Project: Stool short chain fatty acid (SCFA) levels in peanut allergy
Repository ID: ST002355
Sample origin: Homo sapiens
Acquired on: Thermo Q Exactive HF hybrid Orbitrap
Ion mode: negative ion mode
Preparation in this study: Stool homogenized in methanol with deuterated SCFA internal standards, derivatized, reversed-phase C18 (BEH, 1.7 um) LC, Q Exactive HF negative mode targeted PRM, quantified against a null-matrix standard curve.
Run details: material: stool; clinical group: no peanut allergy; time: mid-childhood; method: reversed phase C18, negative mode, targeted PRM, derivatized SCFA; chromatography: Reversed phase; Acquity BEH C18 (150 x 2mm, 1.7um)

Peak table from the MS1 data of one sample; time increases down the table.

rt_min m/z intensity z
7.06 245.116 3.4e4 -
7.06 180.957 2.7e4 -
7.06 240.074 2.6e4 -
7.06 200.023 2.5e4 -
7.06 245.104 2.4e4 -
7.06 369.143 2.0e4 -
7.06 327.097 1.6e4 -
7.06 427.216 4.7e4 -
7.06 311.072 4.5e4 -
7.06 259.110 3.9e4 -
7.06 259.001 3.2e4 -
7.06 238.932 3.1e4 -
7.06 311.993 2.6e4 -
7.06 245.130 2.5e4 -
7.06 347.998 2.4e4 -
7.06 294.870 2.2e4 -
7.06 171.957 2.0e4 -
7.06 229.099 1.8e4 -
7.06 298.121 1.7e4 -
7.07 315.030 4.7e4 -
7.07 238.073 4.4e4 -
7.07 283.106 3.7e4 -
7.07 241.094 3.6e4 -
7.07 241.050 3.5e4 -
7.07 246.886 3.2e4 -
7.07 265.085 3.2e4 -
7.07 264.074 3.1e4 -
7.07 226.110 3.0e4 -
7.07 254.090 3.0e4 -
7.07 199.039 2.9e4 -
7.07 294.953 2.7e4 -
7.07 226.050 2.4e4 -
7.07 302.116 2.1e4 -
7.07 283.907 1.9e4 -
7.07 229.050 4.3e4 -
7.07 356.074 4.0e4 -
7.07 304.914 3.0e4 -
7.07 236.926 2.8e4 -
7.07 187.039 2.3e4 -
7.07 198.112 4.6e4 -
7.07 282.100 4.0e4 -
7.07 208.934 3.2e4 -
7.07 359.035 2.8e4 -
7.07 362.876 2.3e4 -
7.07 310.068 2.3e4 -
7.07 234.912 2.0e4 -
7.07 187.941 1.6e4 -
7.08 309.995 4.2e4 -
7.08 257.819 2.5e4 -
7.08 300.902 2.2e4 -
7.08 463.193 2.1e4 -
7.08 162.893 2.0e4 -
7.08 189.923 1.9e4 -
7.08 221.903 1.8e4 -
7.08 182.921 3.8e4 -
7.08 244.985 3.2e4 -
7.09 209.070 4.6e4 -
7.09 337.969 4.2e4 -
7.09 217.865 4.1e4 -
7.09 248.075 3.6e4 -
7.09 163.907 2.7e4 -
7.09 365.884 2.7e4 -
7.09 174.886 2.6e4 -
7.09 339.966 2.6e4 -
7.09 353.896 2.5e4 -
7.09 150.946 2.1e4 -
7.09 378.919 1.9e4 -
7.10 176.960 2.4e4 -
7.10 156.975 1.8e4 -
7.10 163.026 2.8e4 -
7.10 327.133 2.4e4 -
7.10 327.121 2.4e4 -
7.10 184.051 2.3e4 -
7.10 240.074 2.0e4 -
7.10 225.055 2.0e4 -
7.10 254.069 2.0e4 -
7.10 198.042 1.9e4 -
7.10 182.093 1.9e4 -
7.11 174.030 3.5e4 -
7.11 197.046 3.1e4 -
7.11 299.090 2.9e4 -
7.11 313.117 2.8e4 -
7.11 183.088 2.5e4 -
7.11 344.112 1.9e4 -
7.11 353.148 1.7e4 -
7.11 304.105 2.3e4 -
7.11 292.096 2.2e4 -
7.11 156.077 1.9e4 -
7.12 245.104 2.3e4 -
7.12 173.066 2.1e4 -
7.12 199.083 1.9e4 -
7.12 194.076 3.0e4 -
7.12 321.122 2.9e4 -
7.12 261.074 2.9e4 -
7.12 351.133 2.7e4 -
7.12 335.138 2.7e4 -
7.12 265.106 2.6e4 -
7.12 309.111 2.5e4 -
7.12 355.128 2.5e4 -
7.12 167.065 2.4e4 -
7.12 268.084 2.4e4 -
7.12 215.034 2.4e4 -
7.12 331.116 2.3e4 -
7.12 268.106 2.2e4 -
7.12 197.076 2.1e4 -
7.12 338.138 2.1e4 -
7.12 317.101 2.1e4 -
7.12 291.085 2.1e4 -
7.12 304.117 1.9e4 -
7.12 226.110 1.8e4 -
7.13 180.052 2.4e4 -
7.13 171.040 2.2e4 -
7.13 206.093 2.1e4 -
7.13 235.074 2.1e4 -
7.13 236.115 2.0e4 -
7.13 308.100 1.9e4 -
7.13 311.127 1.9e4 -
7.13 255.110 1.8e4 -
7.13 313.106 3.0e4 -
7.13 337.117 2.9e4 -
7.13 259.084 1.8e4 -
7.14 187.073 3.2e4 -
7.14 288.937 1.8e4 -
7.15 221.903 1.9e4 -
7.15 234.912 1.7e4 -
7.15 186.044 2.4e4 -
7.16 199.899 1.8e4 -
7.16 251.995 1.6e4 -
7.16 273.017 1.3e4 -
7.16 265.890 1.3e4 -
7.17 213.055 2.2e4 -
7.17 378.919 1.7e4 -
7.17 275.906 1.4e4 -
7.18 265.911 1.6e4 -
7.18 163.897 1.2e4 -
7.19 174.887 2.2e4 -
7.19 266.883 1.4e4 -
7.19 352.854 2.2e4 -
7.19 261.851 1.9e4 -
7.20 168.989 1.4e4 -
7.21 294.073 3.2e4 -
7.21 307.116 2.5e4 -
7.21 163.025 2.9e4 -
7.21 263.079 2.6e4 -
7.21 246.886 2.0e4 -
7.21 151.025 1.9e4 -
7.21 215.076 1.4e4 -
7.22 187.073 2.9e4 -
7.22 245.068 2.9e4 -
7.22 254.069 2.7e4 -
7.22 269.090 2.5e4 -
7.22 224.058 2.5e4 -
7.22 156.077 2.4e4 -
7.22 150.030 2.3e4 -
7.22 254.116 2.3e4 -
7.22 184.051 2.3e4 -
7.22 292.096 2.3e4 -
7.22 307.106 2.2e4 -
7.22 236.115 2.2e4 -
7.22 322.106 2.1e4 -
7.22 283.132 2.0e4 -
7.22 154.040 2.0e4 -
7.22 230.078 1.9e4 -
7.22 170.072 1.9e4 -
7.22 291.111 1.8e4 -
7.22 189.061 1.7e4 -
7.22 331.116 1.7e4 -
7.22 353.896 2.0e4 -
7.22 227.967 1.5e4 -
7.23 182.921 2.0e4 -
7.23 204.934 1.9e4 -
7.23 197.923 2.8e4 -
7.23 174.886 2.4e4 -
7.23 216.937 2.1e4 -
7.23 199.899 1.9e4 -
7.23 182.896 1.9e4 -
7.23 154.923 1.4e4 -
7.24 225.078 2.9e4 -
7.24 316.094 2.7e4 -
7.24 213.063 2.6e4 -
7.24 268.106 2.4e4 -
7.24 304.117 2.4e4 -
7.24 278.116 2.3e4 -
7.24 311.127 2.2e4 -
7.24 251.115 2.1e4 -
7.24 188.067 2.1e4 -
7.24 199.083 2.1e4 -
7.24 319.080 2.0e4 -
7.24 174.050 1.8e4 -
7.24 335.138 1.8e4 -
7.25 198.042 2.1e4 -
7.25 221.903 1.8e4 -
7.25 260.090 1.7e4 -
7.25 306.111 2.2e4 -
7.25 249.111 2.0e4 -
7.26 162.838 2.7e4 -
7.26 169.833 2.6e4 -
7.26 217.865 2.4e4 -
7.26 300.902 1.5e4 -
7.26 167.836 3.3e4 -
